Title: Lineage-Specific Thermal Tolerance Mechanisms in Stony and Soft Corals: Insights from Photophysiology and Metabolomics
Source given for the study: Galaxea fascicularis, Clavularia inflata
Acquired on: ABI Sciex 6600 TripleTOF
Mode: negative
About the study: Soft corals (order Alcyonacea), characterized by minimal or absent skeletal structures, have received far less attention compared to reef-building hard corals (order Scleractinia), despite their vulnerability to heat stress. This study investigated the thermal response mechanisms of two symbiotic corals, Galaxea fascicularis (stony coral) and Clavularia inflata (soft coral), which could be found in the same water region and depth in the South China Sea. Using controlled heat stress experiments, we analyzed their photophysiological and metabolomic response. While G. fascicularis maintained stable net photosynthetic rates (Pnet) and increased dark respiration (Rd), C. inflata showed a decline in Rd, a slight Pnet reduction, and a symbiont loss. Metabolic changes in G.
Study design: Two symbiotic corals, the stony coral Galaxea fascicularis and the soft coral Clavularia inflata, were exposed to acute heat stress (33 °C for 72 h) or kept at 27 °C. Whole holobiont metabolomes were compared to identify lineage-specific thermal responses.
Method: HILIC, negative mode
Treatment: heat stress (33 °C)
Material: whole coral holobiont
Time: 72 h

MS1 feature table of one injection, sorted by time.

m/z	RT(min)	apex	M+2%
368.213	1.61	3.6e3	-
273.219	1.61	3.0e3	-
699.356	1.62	1.8e4	-
1061.564	1.62	1.7e4	27
392.144	1.62	1.5e4	-
673.340	1.62	1.2e4	-
267.098	1.62	1.1e4	-
589.283	1.62	7.5e3	-
216.033	1.62	5.3e3	-
973.552	1.62	3.8e3	-
142.050	1.62	3.7e3	-
883.453	1.62	3.3e3	-
881.439	1.62	3.3e3	-
711.192	1.62	2.6e3	-
378.091	1.62	2.3e3	-
284.991	1.62	2.0e3	-
463.290	1.63	3.2e4	-
523.307	1.63	2.4e4	-
521.249	1.63	1.4e4	-
1035.548	1.63	1.2e4	37
393.224	1.63	8.3e3	-
499.265	1.63	7.5e3	-
125.024	1.63	7.0e3	-
162.048	1.63	6.1e3	-
283.066	1.63	5.8e3	-
567.298	1.63	4.5e3	-
1059.549	1.63	4.1e3	-
98.025	1.63	3.5e3	-
245.015	1.63	3.4e3	-
693.292	1.63	3.4e3	-
666.274	1.63	3.2e3	-
304.079	1.63	3.1e3	-
682.350	1.63	2.6e3	-
210.022	1.63	2.5e3	-
483.113	1.63	2.2e3	-
939.556	1.64	4.9e3	-
738.416	1.64	4.4e3	-
226.025	1.64	3.4e3	-
766.495	1.64	3.1e3	-
501.264	1.64	3.1e3	-
